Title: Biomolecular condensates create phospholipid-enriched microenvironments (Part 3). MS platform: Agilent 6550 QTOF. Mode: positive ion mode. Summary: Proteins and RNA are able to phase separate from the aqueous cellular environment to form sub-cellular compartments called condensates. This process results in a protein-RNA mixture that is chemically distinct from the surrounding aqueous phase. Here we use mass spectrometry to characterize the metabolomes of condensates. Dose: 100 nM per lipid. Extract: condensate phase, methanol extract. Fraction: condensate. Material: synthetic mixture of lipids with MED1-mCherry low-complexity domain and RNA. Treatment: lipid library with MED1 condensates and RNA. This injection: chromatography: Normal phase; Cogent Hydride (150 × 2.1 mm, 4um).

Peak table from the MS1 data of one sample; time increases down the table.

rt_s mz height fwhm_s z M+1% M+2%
157 223.119 3.2e4 37 - - -
157 504.870 3.2e4 14 - - -
157 535.397 2.8e4 12 - - -
157 527.385 2.4e4 13 - - -
157 876.657 2.1e4 22 - - -
157 832.630 1.9e4 16 - - -
157 788.605 1.8e4 16 - - -
158 100.039 2.3e4 10 - - -
158 164.038 2.2e4 10 - - -
159 129.066 4.2e4 23 - - -
159 151.097 3.9e4 23 - - -
159 247.093 3.9e4 26 - - -
159 236.127 2.0e4 64 - - -
159 393.287 1.8e4 12 - - -
160 143.081 3.7e4 22 - - -
160 283.226 2.3e4 20 - - -
160 285.208 1.9e4 21 - - -
164 307.300 3.2e4 23 - - -
164 245.100 2.0e4 10 - - -
164 283.264 2.0e4 15 - - -
164 747.566 1.8e4 8 - - -
164 313.237 1.7e4 5 - - -
164 322.133 1.7e4 12 - - -
164 280.193 1.5e4 11 - - -
165 860.667 3.2e4 16 - - -
165 297.279 1.9e4 19 - - -
165 342.229 1.8e4 14 - - -
166 255.232 2.8e4 18 - - -
166 285.242 1.7e4 13 - - -
167 269.248 2.9e4 20 - - -
168 291.266 3.1e4 20 - - -
168 992.745 1.8e4 8 - - -
169 237.222 4.1e4 17 - - -
169 213.150 2.5e4 13 - - -
169 277.252 2.4e4 13 - - -
169 901.238 1.8e4 11 - - -
170 241.216 2.9e4 16 - - -
170 186.077 2.0e4 15 - - -
170 257.176 1.9e4 14 - - -
170 370.259 1.8e4 14 - - -
170 256.263 1.5e4 4 - - -
171 114.055 1.9e4 14 - - -
172 227.201 2.7e4 13 - - -
172 213.186 2.5e4 12 - - -
172 227.165 2.4e4 19 - - -
172 307.202 1.9e4 15 - - -
173 165.089 4.1e4 11 - - -
173 263.235 2.8e4 14 - - -
173 125.071 2.1e4 18 - - -
173 122.097 1.7e4 12 - - -
174 279.161 2.5e4 14 - - -
174 89.071 2.4e4 9 - - -
174 219.174 2.3e4 14 - - -
174 222.119 1.9e4 10 - - -
174 239.155 1.8e4 8 - - -
175 111.054 3.0e4 17 - - -
175 60.044 2.8e4 14 - - -
175 170.119 2.1e4 8 - - -
175 222.099 2.1e4 6 - - -
176 790.590 3.5e4 33 - - -
177 351.227 2.3e4 15 - - -
178 134.089 3.5e4 10 - - -
178 269.219 2.6e4 15 - - -
179 295.204 4.3e4 19 - - -
179 149.031 3.5e4 16 - - -
179 241.224 2.7e4 21 - - -
179 432.242 1.8e4 17 - - -
180 111.062 3.3e4 16 - - -
180 209.164 2.8e4 13 - - -
180 227.209 2.5e4 16 - - -
180 307.208 1.9e4 30 - - -
181 241.189 2.4e4 15 - - -
181 213.159 2.3e4 9 - - -
181 297.251 2.0e4 10 - - -
182 238.152 3.1e4 15 - - -
182 351.230 2.6e4 43 - - -
182 254.183 2.5e4 15 - - -
182 89.071 2.5e4 149 - - -
182 255.203 2.3e4 14 - - -
182 227.174 2.2e4 11 - - -
182 279.169 2.2e4 13 - - -
182 277.261 2.0e4 4 - - -
182 208.178 2.0e4 15 - - -
182 370.267 1.7e4 7 - - -
183 279.216 3.2e4 13 - - -
183 354.239 2.1e4 12 - - -
183 125.078 2.0e4 15 - - -
183 283.234 2.0e4 8 - - -
183 236.174 2.0e4 12 - - -
183 331.268 1.7e4 7 - - -
184 236.105 2.4e4 15 - - -
185 278.202 2.5e4 17 - - -
186 219.183 2.3e4 13 - - -
188 904.694 3.0e4 22 - - -
189 170.126 2.7e4 16 - - -
190 177.096 3.1e4 13 - - -
191 266.220 4.2e4 15 - - -
194 236.097 2.4e4 125 - - -
195 149.024 2.1e4 24 - - -
195 241.184 2.1e4 6 - - -
